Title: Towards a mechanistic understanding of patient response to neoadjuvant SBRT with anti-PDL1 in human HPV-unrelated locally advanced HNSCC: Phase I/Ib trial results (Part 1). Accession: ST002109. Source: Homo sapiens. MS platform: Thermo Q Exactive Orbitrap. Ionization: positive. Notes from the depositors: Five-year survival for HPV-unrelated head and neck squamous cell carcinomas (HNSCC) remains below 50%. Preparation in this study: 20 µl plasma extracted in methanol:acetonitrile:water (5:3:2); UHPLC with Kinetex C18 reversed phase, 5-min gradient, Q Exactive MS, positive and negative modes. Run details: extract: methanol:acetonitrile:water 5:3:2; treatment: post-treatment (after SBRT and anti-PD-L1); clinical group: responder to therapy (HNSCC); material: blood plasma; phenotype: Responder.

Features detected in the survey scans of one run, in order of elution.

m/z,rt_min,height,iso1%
330.915,4.00,1.6e5,-
224.996,4.00,1.5e5,-
234.956,4.00,1.5e5,-
139.963,4.00,1.5e5,-
313.928,4.00,1.4e5,-
656.225,4.00,1.3e5,-
231.993,4.00,1.3e5,-
312.943,4.00,1.3e5,-
114.964,4.00,1.2e5,-
199.975,4.00,1.1e5,-
282.910,4.00,1.1e5,-
157.006,4.00,1.1e5,-
538.164,4.00,9.7e4,-
183.982,4.00,9.3e4,-
316.891,4.00,7.4e4,-
229.012,4.00,7.4e4,-
165.994,4.00,7.2e4,-
271.916,4.00,7.2e4,-
241.104,4.00,6.9e4,-
192.964,4.00,6.8e4,-
239.011,4.00,6.5e4,-
302.914,4.00,5.8e4,-
322.883,4.00,5.7e4,-
130.159,4.00,5.4e4,-
102.014,4.00,5.3e4,-
631.802,4.00,5.1e4,-
322.077,4.00,4.9e4,-
132.004,4.00,4.9e4,-
332.911,4.00,4.8e4,-
100.933,4.00,4.7e4,-
102.533,4.00,4.7e4,-
178.949,4.00,4.5e4,-
117.055,4.00,4.5e4,-
152.036,4.00,4.1e4,-
162.076,4.00,3.9e4,-
485.112,4.00,7.0e4,-
272.902,4.00,4.6e4,-
109.524,4.01,2.5e5,-
72.082,4.01,2.7e5,-
190.967,4.01,2.1e5,-
78.000,4.01,1.4e5,-
119.026,4.01,1.4e5,-
209.946,4.01,1.3e5,-
199.000,4.01,1.2e5,-
329.918,4.01,9.7e4,-
145.170,4.01,8.4e4,-
241.002,4.01,6.4e4,-
140.070,4.01,6.2e4,-
300.920,4.01,6.1e4,-
355.876,4.01,5.8e4,-
191.962,4.01,5.8e4,-
319.889,4.01,4.8e4,-
94.066,4.01,4.5e4,-
85.067,4.01,4.2e4,-
183.985,4.02,2.9e5,-
227.011,4.02,1.6e5,-
372.941,4.02,1.3e5,-
173.956,4.02,7.6e4,-
83.041,4.02,7.4e4,-
290.912,4.02,6.9e4,-
289.889,4.02,4.5e4,-
170.985,4.02,1.0e5,-
277.860,4.02,6.7e4,-
510.186,4.02,3.6e4,-
95.086,4.03,4.9e4,-
303.900,4.03,4.2e4,-
88.113,4.03,4.3e4,-
121.040,4.03,4.3e4,-
181.122,4.03,3.7e4,-
100.113,4.03,3.7e4,-
329.030,4.03,3.5e4,-
168.102,4.03,3.3e4,-
181.072,4.04,4.3e4,-
202.029,4.06,4.4e4,-
326.937,4.07,7.4e4,-
140.070,4.07,7.2e4,-
341.923,4.07,5.1e4,-
145.985,4.07,4.8e4,-
241.216,4.07,4.6e4,-
214.122,4.07,4.4e4,-
264.090,4.07,4.2e4,-
632.190,4.07,4.2e4,-
85.068,4.07,4.1e4,-
185.117,4.07,3.2e4,-
91.006,4.07,6.5e4,-
411.093,4.07,5.9e4,-
103.956,4.07,5.8e4,-
297.242,4.07,4.1e4,-
391.284,4.08,3.3e4,-
99.014,4.09,1.4e5,-
322.077,4.09,4.1e4,-
202.107,4.09,3.2e4,-
328.983,4.10,4.1e4,-
173.078,4.10,2.4e5,-
240.180,4.10,5.0e4,-
539.145,4.10,4.8e4,-
178.949,4.10,4.4e4,-
186.930,4.10,3.7e4,-
144.138,4.10,3.4e4,-
280.162,4.10,3.3e4,-
